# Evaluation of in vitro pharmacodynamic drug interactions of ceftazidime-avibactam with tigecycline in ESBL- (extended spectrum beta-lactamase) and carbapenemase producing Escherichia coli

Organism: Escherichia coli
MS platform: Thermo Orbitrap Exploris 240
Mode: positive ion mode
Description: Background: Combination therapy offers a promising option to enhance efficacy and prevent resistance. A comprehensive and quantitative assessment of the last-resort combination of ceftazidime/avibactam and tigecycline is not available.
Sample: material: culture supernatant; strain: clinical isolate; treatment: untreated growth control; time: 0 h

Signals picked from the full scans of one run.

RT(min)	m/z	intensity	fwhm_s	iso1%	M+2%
7.54	284.1005	2.4e6	4	-	-
7.54	440.1661	1.9e6	6	24	-
7.54	555.1331	1.8e6	4	27	-
7.54	517.1772	1.2e6	4	15	-
7.54	371.0404	9.8e5	6	-	-
7.54	297.0482	9.7e5	6	-	-
7.54	62.0599	9.2e5	9	-	-
7.54	210.0638	9.2e5	4	-	-
7.54	593.0890	9.1e5	5	-	-
7.55	335.0041	5.5e6	6	13	15
7.55	382.1373	5.0e6	6	15	10
7.55	372.9599	2.4e6	5	11	21
7.55	420.0934	1.1e6	5	16	16
7.55	458.1088	1.1e6	5	18	-
7.55	327.0176	7.4e5	6	-	-
7.55	477.0224	6.7e5	6	-	-
7.55	631.0444	6.6e5	5	-	-
7.55	246.1448	6.6e5	5	-	-
7.55	322.0564	5.9e5	4	-	-
7.57	424.2078	5.8e5	7	-	-
7.58	104.0705	4.3e6	9	6	-
7.58	122.9244	1.2e6	6	-	-
7.58	87.0439	1.2e6	5	-	-
7.58	86.0600	1.0e6	6	-	-
7.58	277.1182	9.6e5	5	-	-
7.58	379.0069	6.2e5	6	-	-
7.60	72.0807	7.7e6	4	-	-
7.60	329.0300	7.6e5	7	21	-
7.61	247.1288	4.5e6	4	12	-
7.61	299.1002	4.0e6	5	16	7
7.61	337.0561	3.7e6	4	12	13
7.61	570.3241	1.8e6	6	-	-
7.61	239.1542	1.4e6	4	-	-
7.61	445.2210	1.3e6	6	24	-
7.61	473.2272	1.1e6	5	22	-
7.61	375.0120	8.1e5	4	-	-
7.61	439.2428	6.5e5	6	-	-
7.61	608.2799	6.4e5	5	29	-
7.61	323.0405	5.8e5	4	-	-
7.63	407.2652	6.3e6	7	22	3
7.63	281.1009	2.8e6	5	12	9
7.63	120.0807	2.4e6	17	-	-
7.63	292.1169	2.1e6	4	-	-
7.63	164.0916	1.3e6	3	-	-
7.63	400.2010	1.3e6	4	-	-
7.63	146.0811	9.0e5	5	-	-
7.63	254.1611	7.6e5	6	-	-
7.65	265.0350	1.2e6	6	-	-
7.66	433.2194	9.1e5	6	17	-
7.66	338.1710	6.4e5	6	-	-
7.68	404.1693	1.5e6	4	-	-
7.68	411.2366	1.1e6	5	-	-
7.68	313.1636	7.0e5	5	-	-
7.68	225.1709	6.0e5	4	-	-
7.69	233.1495	6.1e6	7	10	-
7.69	275.2075	5.9e6	21	13	-
7.69	289.0617	4.6e6	5	9	-
7.69	509.2116	2.3e6	4	28	-
7.69	592.2486	1.2e6	5	31	-
7.69	521.2480	8.3e5	4	-	-
7.71	366.2135	7.3e6	11	19	2
7.71	420.1530	2.4e6	5	17	-
7.71	303.2025	2.0e6	6	16	-
7.71	272.1968	1.7e6	10	-	-
7.71	328.1267	1.1e6	6	16	-
7.71	471.2559	8.2e5	7	20	-
7.71	273.0877	5.9e5	4	-	-
7.72	454.3022	2.0e6	10	26	-
7.72	500.3552	1.5e6	6	28	-
7.72	427.2551	1.3e6	6	25	-
7.72	571.2652	1.3e6	6	22	-
7.72	434.1920	8.1e5	5	-	-
7.72	373.2080	7.0e5	6	-	-
7.72	190.0532	5.9e5	5	-	-
7.74	382.1972	6.9e6	6	19	2
7.74	554.2927	1.6e6	10	25	-
7.74	74.0599	9.9e5	12	-	-
7.74	721.3869	7.5e5	14	-	-
7.74	447.2449	7.3e5	6	-	-
7.74	740.3927	5.9e5	10	-	-
7.75	225.0981	6.4e6	6	10	-
7.75	462.1981	1.4e6	6	25	-
7.77	150.0582	6.4e6	20	-	-
7.77	173.1283	2.8e6	6	8	-
7.77	400.2078	1.9e6	9	22	21
7.77	555.3859	1.5e6	11	-	-
7.77	277.0851	1.2e6	7	-	-
7.77	215.1270	1.1e6	6	-	-
7.78	199.1077	1.5e6	7	10	-
7.78	300.2028	1.1e6	6	11	-
7.78	173.0919	1.0e6	6	-	-
7.78	143.0814	9.5e5	13	-	-
7.80	259.1532	9.6e5	5	-	-
7.80	452.1903	8.5e5	7	23	-
7.81	150.0582	7.1e6	11	-	-
7.81	405.2130	3.8e6	14	23	3
7.81	165.0545	1.0e6	26	-	-
7.81	246.1447	9.8e5	6	14	-
7.83	364.1977	1.4e6	6	18	-
7.84	570.3239	4.1e6	9	25	16
